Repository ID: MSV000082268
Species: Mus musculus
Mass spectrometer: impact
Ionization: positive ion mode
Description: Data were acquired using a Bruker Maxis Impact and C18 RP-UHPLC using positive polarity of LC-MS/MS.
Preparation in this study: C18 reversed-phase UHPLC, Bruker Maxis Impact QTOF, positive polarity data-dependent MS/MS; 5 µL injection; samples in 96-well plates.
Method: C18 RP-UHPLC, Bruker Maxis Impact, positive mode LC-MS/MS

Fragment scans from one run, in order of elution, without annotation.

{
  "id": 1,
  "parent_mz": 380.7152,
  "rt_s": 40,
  "mz_values": [136.0623, 145.0979, 147.1134, 155.0820, 162.0783, 173.0934, 188.0573, 192.0522, 206.0681, 234.0629, 252.0737, 253.0768],
  "intensity_values": [14, 8, 4, 4, 24, 8, 16, 17, 11, 16, 100, 7]
}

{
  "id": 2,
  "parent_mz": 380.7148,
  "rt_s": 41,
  "mz_values": [101.0724, 129.0666, 136.0625, 145.0977, 147.1130, 162.0783, 173.0932, 188.0575, 192.0526, 206.0679, 234.0631, 252.0735, 253.0765],
  "intensity_values": [4, 4, 15, 10, 5, 23, 9, 15, 17, 11, 17, 100, 6]
}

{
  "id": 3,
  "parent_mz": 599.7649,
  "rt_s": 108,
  "mz_values": [129.1061, 136.0759, 137.0791, 147.1140, 173.0577, 175.0720, 200.1048, 203.0674, 223.1077, 234.1444, 235.1459, 302.1011, 338.1348, 345.1761, 348.1192, 362.2046, 366.1290, 367.1353, 373.1360, 433.2403, 501.1913, 562.2867],
  "intensity_values": [6, 100, 10, 5, 7, 13, 6, 8, 7, 13, 18, 19, 5, 10, 22, 5, 12, 4, 10, 6, 5, 7]
}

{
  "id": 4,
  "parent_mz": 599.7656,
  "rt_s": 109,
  "mz_values": [130.0510, 136.0764, 137.0799, 173.0573, 175.0728, 203.0680, 223.1090, 234.1456, 235.1447, 245.0776, 293.1159, 302.0955, 344.1967, 345.1792, 348.1216, 362.2068, 366.1293, 373.1354, 433.2377],
  "intensity_values": [4, 100, 7, 6, 8, 4, 4, 11, 8, 4, 4, 12, 5, 9, 16, 4, 7, 7, 5]
}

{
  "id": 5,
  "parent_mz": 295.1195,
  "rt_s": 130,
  "mz_values": [91.0557, 110.0713, 119.0499, 129.1032, 136.0763, 137.0808],
  "intensity_values": [10, 4, 14, 5, 100, 6]
}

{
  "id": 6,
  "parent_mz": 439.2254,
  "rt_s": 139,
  "mz_values": [70.0672, 72.0826, 110.0721, 143.1186, 156.0774, 162.1036, 171.1133, 199.1090, 215.1395, 221.1037, 227.1038, 235.1201, 239.1144, 249.0998, 267.1096, 352.1991, 354.1725, 354.6740, 356.1467, 378.1417, 396.1530, 424.1475],
  "intensity_values": [22, 21, 100, 38, 10, 14, 11, 36, 69, 26, 40, 10, 10, 11, 23, 11, 26, 11, 29, 17, 26, 18]
}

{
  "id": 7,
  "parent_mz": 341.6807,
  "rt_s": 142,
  "mz_values": [86.0982, 102.0558, 110.0722, 111.0741, 120.0812, 122.0719, 129.1019, 130.0883, 136.0757, 141.0671, 159.0819, 207.0888, 221.1038, 235.0838, 249.0986, 252.1082, 253.0949, 267.1094, 278.1268, 288.1088, 306.1221, 324.1297],
  "intensity_values": [19, 5, 100, 5, 8, 5, 5, 7, 8, 6, 5, 9, 11, 5, 8, 8, 9, 8, 5, 6, 12, 18]
}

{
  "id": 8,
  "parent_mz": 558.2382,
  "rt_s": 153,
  "mz_values": [70.0671, 110.0719, 129.1024, 141.1028, 171.0772, 187.1085, 188.1117, 189.0880, 217.0827, 221.1042, 229.1158, 249.0999, 253.0934, 267.1102, 316.1534, 336.1332, 354.1432, 364.1208, 382.1372, 465.1775, 483.1868, 554.2578],
  "intensity_values": [11, 27, 5, 5, 6, 100, 13, 19, 23, 4, 4, 8, 21, 9, 5, 5, 11, 5, 12, 5, 5, 7]
}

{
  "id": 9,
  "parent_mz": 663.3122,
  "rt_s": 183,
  "mz_values": [145.0615, 155.0828, 175.1194, 185.0927, 187.1080, 202.0828, 205.1013, 242.1142, 268.1665, 285.1203, 303.1310, 344.1513, 361.1839, 368.1581, 386.1678, 499.1971, 517.2089, 531.2892, 611.3154, 628.3423, 629.3450, 630.3480],
  "intensity_values": [15, 12, 23, 9, 12, 17, 7, 7, 7, 12, 9, 8, 9, 14, 19, 7, 9, 9, 7, 100, 35, 8]
}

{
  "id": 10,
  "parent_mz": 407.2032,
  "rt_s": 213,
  "mz_values": [86.0981, 103.0540, 104.0523, 110.0726, 120.0818, 121.0850, 127.0864, 129.1026, 130.0882, 143.0833, 147.1139, 155.0830, 159.0936, 177.1037, 207.1158, 274.1552, 294.1816, 302.1532, 351.2039],
  "intensity_values": [8, 5, 10, 7, 100, 8, 7, 14, 9, 9, 12, 16, 8, 5, 6, 4, 8, 4, 8]
}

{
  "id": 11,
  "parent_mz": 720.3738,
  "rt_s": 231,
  "mz_values": [86.0982, 120.0807, 136.0759, 201.1231, 215.1405, 229.1535, 244.0967, 249.1606, 250.1661, 263.1388, 277.1558, 341.1466, 358.1617, 378.2052, 436.2208, 463.2555, 531.7749, 532.2807, 538.2803, 582.3025, 593.3128, 640.2925],
  "intensity_values": [30, 20, 81, 19, 12, 14, 11, 100, 20, 12, 55, 21, 15, 19, 14, 11, 23, 14, 14, 15, 11, 12]
}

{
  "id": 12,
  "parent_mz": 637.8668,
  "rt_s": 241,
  "mz_values": [86.0978, 136.0764, 159.0929, 171.1523, 175.1196, 199.1444, 199.1814, 200.1832, 213.1609, 227.1758, 228.1786, 256.1445, 263.1404, 284.1415, 286.1521, 326.2434, 327.2461, 344.1835, 385.1889, 387.1990, 425.3145, 590.3022],
  "intensity_values": [18, 18, 9, 12, 12, 12, 69, 8, 8, 100, 15, 8, 6, 13, 7, 39, 9, 15, 6, 6, 7, 7]
}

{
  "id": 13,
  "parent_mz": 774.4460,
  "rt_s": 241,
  "mz_values": [126.0228, 229.1558, 319.2431, 337.2539, 338.2564, 355.2646, 356.2677, 462.2682, 463.2720, 464.2708, 480.2786, 481.2815, 482.2811, 498.2893, 499.2938],
  "intensity_values": [36, 7, 5, 21, 6, 15, 5, 54, 17, 4, 100, 30, 10, 11, 4]
}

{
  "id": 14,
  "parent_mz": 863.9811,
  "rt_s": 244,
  "mz_values": [187.1085, 188.1084, 229.1552, 310.2158, 335.2387, 347.1617, 353.2500, 383.2263, 460.2517, 478.2614, 479.2640, 496.2737, 497.2772, 509.7539, 536.2709, 559.2868, 559.7867, 560.2854, 604.2928, 604.8047, 605.3019, 615.8258],
  "intensity_values": [100, 10, 17, 11, 30, 9, 14, 18, 23, 36, 15, 45, 14, 11, 11, 15, 10, 11, 9, 9, 10, 13]
}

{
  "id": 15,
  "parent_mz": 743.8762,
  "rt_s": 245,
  "mz_values": [86.0976, 120.0844, 173.1304, 201.1258, 217.1178, 229.1552, 230.1577, 294.1819, 335.2370, 336.2379, 343.1672, 348.1916, 353.2488, 445.1713, 460.2530, 478.2634, 496.2769, 522.3282, 591.2361],
  "intensity_values": [10, 10, 9, 9, 4, 100, 13, 12, 9, 8, 4, 6, 4, 4, 5, 12, 11, 14, 5]
}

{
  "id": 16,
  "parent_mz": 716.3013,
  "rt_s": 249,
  "mz_values": [86.0981, 120.0805, 229.1561, 233.1656, 261.1600, 536.2374, 537.2393, 554.2443, 555.2492, 556.2468, 572.2563, 700.3287, 716.2990],
  "intensity_values": [1, 1, 2, 1, 1, 5, 2, 23, 7, 4, 1, 1, 100]
}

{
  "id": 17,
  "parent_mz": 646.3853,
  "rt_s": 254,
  "mz_values": [70.0665, 86.0980, 141.1019, 155.0817, 169.0980, 199.1808, 215.1405, 216.1433, 227.1768, 240.1748, 268.1656, 286.1770, 301.1156, 382.2100, 400.1853, 451.2322, 497.2367, 540.2791, 551.2489, 554.2463, 568.2722, 639.3423],
  "intensity_values": [5, 13, 4, 10, 4, 18, 100, 17, 29, 5, 8, 10, 8, 12, 8, 6, 19, 6, 7, 10, 10, 5]
}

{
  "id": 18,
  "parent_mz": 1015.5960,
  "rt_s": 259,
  "mz_values": [337.2536, 462.2683, 463.2717, 464.2760, 480.2787, 481.2831, 482.2809, 498.2894, 499.2932, 516.2997],
  "intensity_values": [14, 100, 31, 13, 43, 14, 4, 25, 7, 9]
}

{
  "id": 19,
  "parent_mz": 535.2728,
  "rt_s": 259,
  "mz_values": [126.0232, 148.0043, 208.0656, 213.1647, 227.1434, 227.1785, 319.2428, 337.2534, 338.2571, 395.2583, 413.2667, 462.2690, 463.2720, 464.2710, 480.2794, 484.2494, 485.2544, 500.2137, 501.2177, 502.2602, 518.2264, 520.2700],
  "intensity_values": [11, 35, 6, 5, 11, 5, 15, 46, 11, 12, 15, 100, 36, 9, 10, 26, 4, 18, 5, 15, 8, 11]
}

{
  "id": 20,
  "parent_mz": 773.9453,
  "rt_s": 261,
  "mz_values": [319.2436, 337.2541, 338.2568, 462.2686, 463.2719, 464.2701, 480.2793, 481.2827, 498.2895, 499.2927],
  "intensity_values": [5, 23, 6, 100, 33, 10, 27, 9, 13, 4]
}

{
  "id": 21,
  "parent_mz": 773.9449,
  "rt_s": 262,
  "mz_values": [319.2433, 337.2540, 338.2579, 462.2683, 463.2715, 464.2691, 480.2790, 481.2823, 498.2899, 499.2923],
  "intensity_values": [4, 23, 6, 100, 32, 9, 27, 8, 13, 4]
}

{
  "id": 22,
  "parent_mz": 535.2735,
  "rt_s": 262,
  "mz_values": [126.0232, 148.0048, 208.0648, 227.1434, 227.1805, 319.2444, 337.2528, 338.2576, 395.2567, 413.2676, 462.2679, 463.2705, 464.2685, 480.2791, 484.2477, 485.2524, 500.2167, 501.2187, 502.2603, 503.2647, 518.2244, 520.2711],
  "intensity_values": [12, 43, 10, 11, 5, 12, 40, 11, 15, 20, 100, 30, 9, 9, 29, 7, 18, 7, 19, 5, 11, 12]
}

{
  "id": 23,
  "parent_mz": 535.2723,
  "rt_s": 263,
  "mz_values": [126.0225, 148.0050, 199.1489, 208.0649, 227.1417, 319.2428, 337.2536, 338.2582, 395.2573, 413.2686, 462.2682, 463.2722, 464.2724, 480.2790, 484.2504, 485.2548, 500.2153, 501.2189, 502.2607, 503.2636, 518.2246, 520.2701],
  "intensity_values": [11, 49, 5, 8, 8, 13, 37, 9, 14, 19, 100, 27, 8, 8, 29, 6, 15, 5, 18, 6, 10, 9]
}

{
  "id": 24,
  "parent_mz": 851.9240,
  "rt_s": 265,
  "mz_values": [126.0225, 173.1289, 201.1246, 208.0653, 213.1648, 227.1441, 241.1955, 319.2420, 337.2525, 338.2576, 362.0993, 462.2681, 463.2706, 464.2653, 480.2763, 481.2813, 498.2883, 544.2078, 554.2483, 691.2784, 709.2830, 780.3261],
  "intensity_values": [7, 6, 6, 5, 5, 6, 5, 10, 35, 8, 7, 100, 31, 12, 17, 5, 5, 4, 5, 4, 6, 5]
}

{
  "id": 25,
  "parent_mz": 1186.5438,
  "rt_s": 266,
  "mz_values": [173.1283, 201.1247, 279.1705, 347.1722, 362.1028, 389.2201, 407.2308, 449.1673, 562.2194, 691.2730, 709.2891, 710.2842, 762.3137, 780.3221, 781.3278, 890.3681, 908.3815, 909.3833, 1037.4341, 1055.4467, 1056.4532, 1186.5426],
  "intensity_values": [12, 13, 13, 18, 24, 19, 20, 12, 28, 17, 32, 12, 25, 28, 16, 16, 43, 21, 14, 36, 20, 100]
}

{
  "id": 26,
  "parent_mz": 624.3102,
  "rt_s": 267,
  "mz_values": [477.9901, 540.0063, 558.0174, 622.0289],
  "intensity_values": [4, 11, 4, 100]
}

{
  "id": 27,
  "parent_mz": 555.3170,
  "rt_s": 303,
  "mz_values": [121.1031, 135.1174, 147.1158, 161.1317, 163.1503, 181.1230, 215.1800, 233.1521, 247.1707, 261.1848, 279.0956, 283.2414, 301.0787, 307.2420, 325.2538, 343.2654, 344.2680],
  "intensity_values": [4, 5, 9, 5, 6, 5, 6, 7, 4, 6, 6, 7, 11, 7, 14, 100, 32]
}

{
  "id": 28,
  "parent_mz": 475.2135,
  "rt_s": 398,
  "mz_values": [98.9859, 136.9366, 172.9540, 210.9718, 228.9770, 265.2582, 308.3001, 339.2916, 475.2094],
  "intensity_values": [4, 4, 4, 4, 7, 4, 22, 100, 13]
}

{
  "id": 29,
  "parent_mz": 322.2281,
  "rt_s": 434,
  "mz_values": [99.0229, 112.0293, 131.0032, 149.0141, 167.0235, 217.1278, 223.0500, 267.1652, 285.1745, 286.1786, 303.1863, 304.1902],
  "intensity_values": [6, 11, 41, 27, 18, 6, 16, 22, 30, 5, 100, 12]
}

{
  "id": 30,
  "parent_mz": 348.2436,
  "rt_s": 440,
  "mz_values": [93.0220, 95.0893, 112.0289, 121.0334, 121.1004, 131.0034, 149.0144, 167.0228, 223.0500, 293.1802, 294.1821, 311.1899, 312.1951, 329.2032, 330.2049],
  "intensity_values": [8, 8, 49, 7, 7, 24, 27, 11, 40, 24, 5, 100, 20, 57, 8]
}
